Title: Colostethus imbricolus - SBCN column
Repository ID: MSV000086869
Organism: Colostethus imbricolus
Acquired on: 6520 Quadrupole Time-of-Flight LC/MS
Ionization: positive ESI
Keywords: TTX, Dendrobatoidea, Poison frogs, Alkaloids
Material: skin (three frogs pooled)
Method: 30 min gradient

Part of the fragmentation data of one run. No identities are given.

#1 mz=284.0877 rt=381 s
strong (>30%): 69.0718 114.0927
medium (5-30%): 94.0633 113.1073 114.1509
weak (<5%): 68.9117 94.0946 114.9139

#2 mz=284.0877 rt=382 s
strong (>30%): 67.0516 79.0557 114.0906 115.0916
medium (5-30%): 44.0522 55.0174 55.0537 55.0721 96.0767 108.0907 116.0125 204.1617

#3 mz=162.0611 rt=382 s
strong (>30%): 58.0667 59.0733 60.0831 131.0715
medium (5-30%): 146.0941

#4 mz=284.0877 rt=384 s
strong (>30%): 114.0924
medium (5-30%): 55.0164 69.0731 70.0707 77.0361 79.0579 96.0824
weak (<5%): 114.8790 119.8336 148.1093 276.0783

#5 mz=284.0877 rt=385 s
strong (>30%): 114.0918
medium (5-30%): 56.0087 69.0715 71.0864 80.0611 81.0735 109.1031 121.1002 145.8908 208.1731 209.1528 227.1745
weak (<5%): 42.9355 97.0895 98.0521 115.1022

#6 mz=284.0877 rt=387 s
strong (>30%): 60.0792 114.0910
medium (5-30%): 44.0481 55.0577 57.0692 72.0528 79.0555 96.0823 97.0856 100.1118 178.1601 178.1985 206.1901 210.1071
weak (<5%): 44.0713 70.8904

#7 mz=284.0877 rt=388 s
strong (>30%): 60.0796 96.0794 114.0926
medium (5-30%): 43.0608 109.1083 114.1463 119.0821 119.1031 198.1776 206.1923
weak (<5%): 81.0743

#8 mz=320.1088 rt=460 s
strong (>30%): 45.0353 89.0590
medium (5-30%): 100.1119 223.9870 272.9427
weak (<5%): 88.9489
